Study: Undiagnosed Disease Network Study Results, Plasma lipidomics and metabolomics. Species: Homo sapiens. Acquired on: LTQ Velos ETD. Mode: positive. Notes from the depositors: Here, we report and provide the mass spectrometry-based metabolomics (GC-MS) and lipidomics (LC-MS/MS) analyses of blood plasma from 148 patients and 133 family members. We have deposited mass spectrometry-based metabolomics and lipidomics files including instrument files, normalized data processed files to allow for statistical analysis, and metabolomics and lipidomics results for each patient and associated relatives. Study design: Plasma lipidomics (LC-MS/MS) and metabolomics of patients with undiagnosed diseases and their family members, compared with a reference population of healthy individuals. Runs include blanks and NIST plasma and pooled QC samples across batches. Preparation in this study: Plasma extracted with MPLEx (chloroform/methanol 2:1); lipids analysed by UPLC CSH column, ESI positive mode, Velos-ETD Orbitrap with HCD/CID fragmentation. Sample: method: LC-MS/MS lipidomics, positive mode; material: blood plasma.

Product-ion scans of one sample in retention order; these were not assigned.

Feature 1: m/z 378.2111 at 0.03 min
mz = 97.1225, i = 52;
mz = 99.0664, i = 62;
mz = 113.1432, i = 39;
mz = 115.0881, i = 50;
mz = 123.1423, i = 31;
mz = 157.1310, i = 52;
mz = 248.1288, i = 38;
mz = 343.3336, i = 35;
mz = 360.1705, i = 100;
mz = 361.1355, i = 99

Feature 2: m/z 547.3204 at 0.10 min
mz = 417.3548, i = 48;
mz = 427.3164, i = 17;
mz = 459.3365, i = 21;
mz = 487.1959, i = 30;
mz = 489.4268, i = 29;
mz = 512.3392, i = 25;
mz = 528.6915, i = 37;
mz = 529.4257, i = 100;
mz = 530.4438, i = 45;
mz = 547.3283, i = 47

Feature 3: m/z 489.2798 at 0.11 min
mz = 359.3219, i = 21;
mz = 369.2207, i = 18;
mz = 401.2047, i = 22;
mz = 429.3036, i = 20;
mz = 431.1770, i = 21;
mz = 454.3593, i = 18;
mz = 470.4929, i = 25;
mz = 471.2933, i = 100;
mz = 472.1823, i = 77;
mz = 480.7399, i = 100

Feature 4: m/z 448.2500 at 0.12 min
mz = 97.0569, i = 15;
mz = 109.0189, i = 18;
mz = 115.0462, i = 16;
mz = 123.0459, i = 18;
mz = 169.0478, i = 26;
mz = 318.2119, i = 38;
mz = 385.2879, i = 14;
mz = 413.1577, i = 35;
mz = 430.2569, i = 31;
mz = 431.2358, i = 100

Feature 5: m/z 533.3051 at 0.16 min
mz = 403.2736, i = 32;
mz = 445.3905, i = 36;
mz = 456.4071, i = 19;
mz = 473.2213, i = 49;
mz = 475.1105, i = 44;
mz = 489.1801, i = 24;
mz = 498.3670, i = 42;
mz = 515.3068, i = 99;
mz = 516.3149, i = 100;
mz = 524.9028, i = 83

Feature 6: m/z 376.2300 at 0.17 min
mz = 97.0945, i = 16;
mz = 99.0490, i = 45;
mz = 113.1081, i = 12;
mz = 123.1541, i = 10;
mz = 157.0536, i = 58;
mz = 169.0763, i = 9;
mz = 299.1793, i = 10;
mz = 313.2456, i = 11;
mz = 341.1018, i = 51;
mz = 359.2114, i = 100

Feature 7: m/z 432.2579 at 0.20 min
mz = 320.9779, i = 8;
mz = 345.1344, i = 10;
mz = 373.1844, i = 10;
mz = 375.1851, i = 6;
mz = 382.3653, i = 7;
mz = 387.2681, i = 7;
mz = 397.3919, i = 7;
mz = 398.2408, i = 7;
mz = 415.2791, i = 54;
mz = 416.2658, i = 100

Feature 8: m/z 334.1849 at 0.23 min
mz = 97.1026, i = 31;
mz = 99.1056, i = 22;
mz = 101.0657, i = 31;
mz = 109.1032, i = 19;
mz = 113.1070, i = 26;
mz = 149.1027, i = 20;
mz = 169.0895, i = 32;
mz = 171.1614, i = 22;
mz = 316.1614, i = 45;
mz = 317.2709, i = 100

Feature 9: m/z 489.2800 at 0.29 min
mz = 359.2044, i = 23;
mz = 401.2263, i = 26;
mz = 429.2699, i = 15;
mz = 431.2429, i = 20;
mz = 445.3510, i = 19;
mz = 453.4219, i = 19;
mz = 454.4227, i = 27;
mz = 471.2130, i = 100;
mz = 472.3074, i = 79;
mz = 480.8779, i = 90

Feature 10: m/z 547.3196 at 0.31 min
mz = 417.2067, i = 52;
mz = 427.1353, i = 23;
mz = 449.1848, i = 14;
mz = 459.4173, i = 15;
mz = 487.2162, i = 24;
mz = 489.1857, i = 32;
mz = 511.4247, i = 14;
mz = 512.3087, i = 39;
mz = 529.1387, i = 100;
mz = 530.2164, i = 86

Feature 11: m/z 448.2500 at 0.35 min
mz = 99.0678, i = 13;
mz = 109.0426, i = 17;
mz = 115.0518, i = 19;
mz = 157.1316, i = 14;
mz = 169.0752, i = 21;
mz = 318.2427, i = 36;
mz = 385.3277, i = 13;
mz = 413.3271, i = 25;
mz = 430.3559, i = 27;
mz = 431.2342, i = 100

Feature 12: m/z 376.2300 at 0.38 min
mz = 99.0823, i = 38;
mz = 113.0601, i = 11;
mz = 157.0735, i = 51;
mz = 169.1747, i = 12;
mz = 299.1017, i = 8;
mz = 313.1584, i = 9;
mz = 331.2421, i = 7;
mz = 341.2681, i = 32;
mz = 358.2946, i = 15;
mz = 359.1834, i = 100

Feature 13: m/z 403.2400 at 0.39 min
mz = 271.0753, i = 13;
mz = 283.2808, i = 44;
mz = 329.3025, i = 17;
mz = 343.3066, i = 20;
mz = 357.3316, i = 16;
mz = 367.2807, i = 16;
mz = 368.2871, i = 16;
mz = 384.2013, i = 13;
mz = 385.2425, i = 82;
mz = 386.1732, i = 100

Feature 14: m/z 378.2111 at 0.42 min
mz = 97.0498, i = 43;
mz = 111.0981, i = 29;
mz = 113.0605, i = 47;
mz = 115.0367, i = 57;
mz = 123.1451, i = 35;
mz = 141.1369, i = 40;
mz = 157.0513, i = 65;
mz = 248.1597, i = 47;
mz = 360.2980, i = 83;
mz = 361.2527, i = 100

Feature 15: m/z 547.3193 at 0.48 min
mz = 417.2876, i = 75;
mz = 459.3914, i = 25;
mz = 471.2878, i = 23;
mz = 487.2339, i = 42;
mz = 489.2467, i = 25;
mz = 503.3980, i = 25;
mz = 512.3036, i = 43;
mz = 528.7124, i = 49;
mz = 529.3675, i = 100;
mz = 530.2631, i = 89

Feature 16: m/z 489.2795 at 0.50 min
mz = 359.2484, i = 17;
mz = 369.2036, i = 13;
mz = 401.3155, i = 22;
mz = 429.2008, i = 15;
mz = 431.2864, i = 13;
mz = 443.3420, i = 15;
mz = 454.3211, i = 27;
mz = 471.2951, i = 100;
mz = 472.3794, i = 87;
mz = 480.8357, i = 66

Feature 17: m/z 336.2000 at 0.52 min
mz = 97.1344, i = 16;
mz = 115.1211, i = 13;
mz = 123.1255, i = 19;
mz = 131.0804, i = 12;
mz = 248.1638, i = 13;
mz = 276.2581, i = 18;
mz = 290.2903, i = 11;
mz = 301.2159, i = 17;
mz = 318.2155, i = 100;
mz = 319.1194, i = 44

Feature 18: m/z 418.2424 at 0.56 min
mz = 275.1847, i = 11;
mz = 319.2591, i = 9;
mz = 345.2442, i = 8;
mz = 359.3717, i = 16;
mz = 361.3516, i = 11;
mz = 373.3569, i = 10;
mz = 383.3537, i = 8;
mz = 384.3203, i = 15;
mz = 401.3089, i = 100;
mz = 402.3139, i = 42

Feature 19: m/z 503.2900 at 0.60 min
mz = 373.2521, i = 28;
mz = 405.1306, i = 13;
mz = 415.1676, i = 15;
mz = 443.3257, i = 17;
mz = 445.2639, i = 23;
mz = 459.3711, i = 15;
mz = 467.2743, i = 16;
mz = 468.3023, i = 39;
mz = 485.1614, i = 100;
mz = 486.3111, i = 76

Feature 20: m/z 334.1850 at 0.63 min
mz = 99.0298, i = 27;
mz = 101.1328, i = 32;
mz = 113.0836, i = 30;
mz = 115.1335, i = 29;
mz = 157.1277, i = 29;
mz = 169.1556, i = 25;
mz = 171.1350, i = 24;
mz = 299.1909, i = 28;
mz = 316.2420, i = 57;
mz = 317.2553, i = 100

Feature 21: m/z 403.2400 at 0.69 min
mz = 255.2511, i = 15;
mz = 271.1975, i = 21;
mz = 305.1616, i = 14;
mz = 329.3263, i = 20;
mz = 340.3030, i = 13;
mz = 357.2658, i = 24;
mz = 358.2375, i = 15;
mz = 367.3612, i = 21;
mz = 385.3114, i = 100;
mz = 386.2152, i = 75

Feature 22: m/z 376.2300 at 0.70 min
mz = 97.0251, i = 14;
mz = 99.0449, i = 42;
mz = 111.0684, i = 8;
mz = 113.1150, i = 9;
mz = 157.0338, i = 52;
mz = 246.2454, i = 8;
mz = 313.2081, i = 11;
mz = 341.2289, i = 42;
mz = 358.2820, i = 20;
mz = 359.1756, i = 100

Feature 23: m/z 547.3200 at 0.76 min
mz = 417.2715, i = 66;
mz = 427.2610, i = 22;
mz = 449.0546, i = 28;
mz = 459.4469, i = 23;
mz = 487.2003, i = 34;
mz = 489.3238, i = 30;
mz = 512.3218, i = 37;
mz = 528.7935, i = 44;
mz = 529.4191, i = 100;
mz = 530.2725, i = 76

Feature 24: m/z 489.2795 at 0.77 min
mz = 359.2641, i = 21;
mz = 369.3150, i = 18;
mz = 401.3799, i = 20;
mz = 429.2751, i = 24;
mz = 431.2041, i = 20;
mz = 454.2485, i = 34;
mz = 471.3538, i = 100;
mz = 472.2821, i = 92;
mz = 480.9029, i = 67;
mz = 489.2758, i = 55

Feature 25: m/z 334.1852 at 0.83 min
mz = 101.0357, i = 34;
mz = 113.1179, i = 34;
mz = 115.0606, i = 21;
mz = 149.1470, i = 17;
mz = 157.1658, i = 25;
mz = 169.1473, i = 28;
mz = 171.1575, i = 23;
mz = 299.1750, i = 16;
mz = 316.1273, i = 49;
mz = 317.1509, i = 100

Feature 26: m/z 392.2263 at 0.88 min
mz = 97.1283, i = 24;
mz = 99.0287, i = 33;
mz = 113.1209, i = 24;
mz = 115.0700, i = 16;
mz = 123.1329, i = 15;
mz = 157.0866, i = 21;
mz = 357.0325, i = 61;
mz = 373.3048, i = 17;
mz = 374.2237, i = 63;
mz = 375.1511, i = 100

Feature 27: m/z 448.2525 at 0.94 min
mz = 99.0477, i = 14;
mz = 109.1317, i = 15;
mz = 115.0368, i = 15;
mz = 123.1379, i = 16;
mz = 157.0989, i = 15;
mz = 169.0975, i = 32;
mz = 318.2514, i = 32;
mz = 413.1877, i = 29;
mz = 430.3401, i = 29;
mz = 431.1973, i = 100

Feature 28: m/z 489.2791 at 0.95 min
mz = 253.1324, i = 13;
mz = 359.1897, i = 19;
mz = 401.3039, i = 16;
mz = 425.3547, i = 16;
mz = 445.2880, i = 16;
mz = 453.3224, i = 19;
mz = 454.3424, i = 20;
mz = 471.2702, i = 100;
mz = 472.2723, i = 83;
mz = 480.7768, i = 69

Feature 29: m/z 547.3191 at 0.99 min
mz = 417.2064, i = 52;
mz = 449.2791, i = 20;
mz = 459.3792, i = 32;
mz = 471.3786, i = 20;
mz = 487.1987, i = 35;
mz = 511.4811, i = 22;
mz = 512.3671, i = 33;
mz = 528.5471, i = 37;
mz = 529.3503, i = 100;
mz = 530.2860, i = 71

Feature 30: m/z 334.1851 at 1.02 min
mz = 101.0861, i = 33;
mz = 111.0839, i = 18;
mz = 113.0463, i = 21;
mz = 115.0801, i = 26;
mz = 149.1546, i = 21;
mz = 167.1406, i = 17;
mz = 169.1681, i = 21;
mz = 171.1478, i = 31;
mz = 316.3622, i = 43;
mz = 317.1459, i = 100

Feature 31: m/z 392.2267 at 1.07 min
mz = 99.0689, i = 28;
mz = 113.0724, i = 33;
mz = 115.1135, i = 16;
mz = 123.1372, i = 15;
mz = 157.0721, i = 26;
mz = 262.2064, i = 20;
mz = 329.2108, i = 21;
mz = 357.1964, i = 39;
mz = 374.3125, i = 58;
mz = 375.2230, i = 100

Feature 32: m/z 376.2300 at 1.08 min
mz = 97.1171, i = 16;
mz = 99.0863, i = 39;
mz = 111.0590, i = 10;
mz = 113.1302, i = 11;
mz = 157.0225, i = 53;
mz = 169.1600, i = 9;
mz = 313.1955, i = 8;
mz = 341.1578, i = 44;
mz = 358.2612, i = 23;
mz = 359.2095, i = 100

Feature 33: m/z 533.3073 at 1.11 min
mz = 343.2624, i = 24;
mz = 403.2212, i = 50;
mz = 445.2843, i = 27;
mz = 473.2437, i = 28;
mz = 475.2434, i = 26;
mz = 498.3592, i = 33;
mz = 515.2152, i = 100;
mz = 516.3011, i = 65;
mz = 521.8809, i = 20;
mz = 524.7722, i = 91

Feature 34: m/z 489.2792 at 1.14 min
mz = 359.2585, i = 17;
mz = 391.2524, i = 11;
mz = 401.2531, i = 18;
mz = 429.2323, i = 27;
mz = 431.3040, i = 15;
mz = 443.3779, i = 13;
mz = 454.2962, i = 15;
mz = 471.2174, i = 100;
mz = 472.2748, i = 94;
mz = 480.9300, i = 71

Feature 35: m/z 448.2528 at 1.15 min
mz = 97.1207, i = 16;
mz = 99.0471, i = 16;
mz = 115.0793, i = 24;
mz = 123.0803, i = 17;
mz = 157.1648, i = 16;
mz = 169.1238, i = 25;
mz = 318.2270, i = 39;
mz = 413.2257, i = 37;
mz = 430.4749, i = 44;
mz = 431.2128, i = 100

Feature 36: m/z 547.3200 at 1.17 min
mz = 417.2859, i = 49;
mz = 449.0646, i = 20;
mz = 459.1788, i = 25;
mz = 487.2820, i = 39;
mz = 489.3495, i = 18;
mz = 503.1895, i = 23;
mz = 512.2945, i = 45;
mz = 528.5814, i = 27;
mz = 529.4100, i = 100;
mz = 530.2765, i = 75

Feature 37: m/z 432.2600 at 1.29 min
mz = 99.0457, i = 6;
mz = 113.0611, i = 5;
mz = 123.1534, i = 5;
mz = 302.1768, i = 5;
mz = 355.1367, i = 4;
mz = 369.2628, i = 5;
mz = 387.1125, i = 5;
mz = 397.2172, i = 13;
mz = 415.2307, i = 100

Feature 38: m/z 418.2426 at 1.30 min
mz = 97.0641, i = 61;
mz = 113.0592, i = 78;
mz = 121.1018, i = 56;
mz = 123.0795, i = 100;
mz = 125.8883, i = 62;
mz = 176.0061, i = 49;
mz = 233.1156, i = 59;
mz = 374.0402, i = 55;
mz = 401.2810, i = 73;
mz = 411.1523, i = 49

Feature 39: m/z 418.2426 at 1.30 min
mz = 275.2488, i = 10;
mz = 342.2726, i = 8;
mz = 343.4112, i = 9;
mz = 359.2506, i = 25;
mz = 361.2777, i = 10;
mz = 373.3120, i = 13;
mz = 383.2725, i = 19;
mz = 384.2229, i = 14;
mz = 401.2084, i = 100;
mz = 402.3495, i = 45

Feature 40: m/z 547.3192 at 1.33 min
mz = 417.2090, i = 44;
mz = 427.2860, i = 15;
mz = 449.3118, i = 15;
mz = 459.4184, i = 19;
mz = 471.3270, i = 13;
mz = 487.4220, i = 19;
mz = 511.2981, i = 12;
mz = 512.3842, i = 23;
mz = 529.2005, i = 100;
mz = 530.3285, i = 64

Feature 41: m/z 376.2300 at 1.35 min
mz = 99.0537, i = 34;
mz = 111.1531, i = 7;
mz = 113.1436, i = 10;
mz = 115.0557, i = 7;
mz = 139.1647, i = 7;
mz = 157.0704, i = 50;
mz = 331.2477, i = 7;
mz = 341.2087, i = 36;
mz = 358.2957, i = 19;
mz = 359.1960, i = 100

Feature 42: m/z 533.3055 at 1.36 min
mz = 403.2221, i = 52;
mz = 445.4266, i = 31;
mz = 473.2169, i = 57;
mz = 475.4399, i = 29;
mz = 497.2834, i = 23;
mz = 498.3923, i = 46;
mz = 514.8152, i = 42;
mz = 515.4222, i = 100;
mz = 516.3972, i = 91;
mz = 524.8077, i = 98

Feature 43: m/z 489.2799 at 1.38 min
mz = 359.2434, i = 22;
mz = 391.2177, i = 19;
mz = 401.2693, i = 19;
mz = 413.2899, i = 19;
mz = 429.0293, i = 26;
mz = 454.2507, i = 19;
mz = 470.5250, i = 18;
mz = 471.3134, i = 100;
mz = 472.2014, i = 97;
mz = 480.8029, i = 98

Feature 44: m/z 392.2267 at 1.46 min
mz = 97.0428, i = 23;
mz = 99.0431, i = 37;
mz = 113.0381, i = 37;
mz = 115.0908, i = 23;
mz = 123.0768, i = 17;
mz = 157.1286, i = 27;
mz = 357.1531, i = 45;
mz = 373.2928, i = 21;
mz = 374.2447, i = 60;
mz = 375.1689, i = 100

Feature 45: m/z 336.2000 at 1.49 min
mz = 97.0639, i = 15;
mz = 113.0838, i = 17;
mz = 115.1536, i = 9;
mz = 123.0681, i = 21;
mz = 137.1776, i = 10;
mz = 276.2177, i = 14;
mz = 290.2237, i = 13;
mz = 300.2893, i = 15;
mz = 318.2628, i = 100;
mz = 319.1905, i = 52

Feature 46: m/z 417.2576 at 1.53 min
mz = 99.0521, i = 11;
mz = 113.1265, i = 8;
mz = 123.1518, i = 9;
mz = 157.1689, i = 10;
mz = 341.2094, i = 11;
mz = 358.2056, i = 10;
mz = 373.1826, i = 10;
mz = 383.1713, i = 29;
mz = 400.3910, i = 18;
mz = 401.2061, i = 100

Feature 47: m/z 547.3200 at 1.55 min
mz = 341.1566, i = 16;
mz = 417.3272, i = 39;
mz = 427.2855, i = 18;
mz = 487.3379, i = 26;
mz = 489.3669, i = 19;
mz = 501.4002, i = 16;
mz = 512.3239, i = 18;
mz = 528.6508, i = 35;
mz = 529.4592, i = 100;
mz = 530.3568, i = 59

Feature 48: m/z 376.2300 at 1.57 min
mz = 97.1016, i = 18;
mz = 99.0150, i = 36;
mz = 113.1263, i = 14;
mz = 115.0652, i = 11;
mz = 123.1180, i = 11;
mz = 157.0568, i = 53;
mz = 299.2051, i = 12;
mz = 341.1471, i = 44;
mz = 358.3734, i = 20;
mz = 359.1727, i = 100

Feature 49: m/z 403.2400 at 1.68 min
mz = 283.2500, i = 21;
mz = 326.1401, i = 24;
mz = 329.1742, i = 25;
mz = 343.2650, i = 34;
mz = 357.1581, i = 20;
mz = 358.2239, i = 17;
mz = 367.3216, i = 17;
mz = 368.2592, i = 20;
mz = 385.2876, i = 97;
mz = 386.3067, i = 100

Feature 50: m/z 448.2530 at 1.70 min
mz = 99.0776, i = 15;
mz = 109.1425, i = 15;
mz = 113.0249, i = 17;
mz = 115.0876, i = 16;
mz = 123.0746, i = 20;
mz = 169.0811, i = 33;
mz = 318.1372, i = 39;
mz = 413.2661, i = 34;
mz = 430.3721, i = 36;
mz = 431.2292, i = 100

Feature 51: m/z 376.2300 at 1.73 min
mz = 99.0958, i = 39;
mz = 111.1297, i = 9;
mz = 113.1169, i = 10;
mz = 123.0472, i = 8;
mz = 157.1493, i = 53;
mz = 169.0433, i = 9;
mz = 299.1489, i = 7;
mz = 341.2752, i = 43;
mz = 358.3246, i = 28;
mz = 359.1762, i = 100

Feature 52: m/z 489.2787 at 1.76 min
mz = 255.1595, i = 11;
mz = 359.2621, i = 16;
mz = 429.1235, i = 22;
mz = 431.1894, i = 21;
mz = 453.2729, i = 11;
mz = 454.3193, i = 25;
mz = 470.3852, i = 13;
mz = 471.3148, i = 100;
mz = 472.2912, i = 56;
mz = 480.8421, i = 52

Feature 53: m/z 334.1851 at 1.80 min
mz = 111.1001, i = 22;
mz = 113.0566, i = 19;
mz = 115.1164, i = 36;
mz = 157.1460, i = 18;
mz = 167.1548, i = 18;
mz = 169.0989, i = 31;
mz = 171.1287, i = 25;
mz = 299.1538, i = 22;
mz = 316.3272, i = 52;
mz = 317.3140, i = 100

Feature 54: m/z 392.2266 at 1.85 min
mz = 97.0953, i = 29;
mz = 99.0761, i = 42;
mz = 113.0751, i = 31;
mz = 123.1258, i = 22;
mz = 157.1514, i = 26;
mz = 329.2252, i = 20;
mz = 357.1721, i = 51;
mz = 373.3379, i = 30;
mz = 374.2709, i = 84;
mz = 375.1808, i = 100

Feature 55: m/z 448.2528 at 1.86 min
mz = 113.0690, i = 16;
mz = 115.1385, i = 14;
mz = 141.0573, i = 14;
mz = 156.9681, i = 16;
mz = 169.0893, i = 25;
mz = 318.1721, i = 35;
mz = 371.2354, i = 14;
mz = 413.2047, i = 30;
mz = 430.4120, i = 34;
mz = 431.2488, i = 100

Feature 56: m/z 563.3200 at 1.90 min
mz = 433.3994, i = 22;
mz = 449.2985, i = 15;
mz = 465.1165, i = 18;
mz = 503.4143, i = 35;
mz = 505.0570, i = 18;
mz = 528.3417, i = 24;
mz = 544.5137, i = 16;
mz = 545.4620, i = 100;
mz = 546.4233, i = 38;
mz = 554.3024, i = 20

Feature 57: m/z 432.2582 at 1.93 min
mz = 320.8531, i = 15;
mz = 322.9543, i = 9;
mz = 373.2766, i = 21;
mz = 375.2891, i = 11;
mz = 387.3452, i = 11;
mz = 388.3353, i = 9;
mz = 397.3148, i = 16;
mz = 398.2523, i = 12;
mz = 415.3380, i = 87;
mz = 416.2358, i = 100

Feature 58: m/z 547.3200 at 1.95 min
mz = 417.1497, i = 48;
mz = 427.2929, i = 16;
mz = 449.0978, i = 27;
mz = 487.3584, i = 17;
mz = 489.3240, i = 18;
mz = 503.3319, i = 26;
mz = 512.3568, i = 28;
mz = 528.7662, i = 27;
mz = 529.5227, i = 100;
mz = 530.4132, i = 47

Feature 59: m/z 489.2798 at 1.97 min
mz = 359.1131, i = 20;
mz = 401.2128, i = 14;
mz = 429.3311, i = 21;
mz = 431.3336, i = 13;
mz = 443.2942, i = 14;
mz = 444.2475, i = 17;
mz = 454.2297, i = 24;
mz = 471.2967, i = 100;
mz = 472.2758, i = 73;
mz = 480.7477, i = 75

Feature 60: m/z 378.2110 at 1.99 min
mz = 97.0817, i = 61;
mz = 99.0966, i = 60;
mz = 113.1156, i = 64;
mz = 115.1026, i = 41;
mz = 123.1376, i = 36;
mz = 141.1721, i = 42;
mz = 157.0219, i = 58;
mz = 248.1892, i = 37;
mz = 360.2430, i = 86;
mz = 361.1512, i = 100
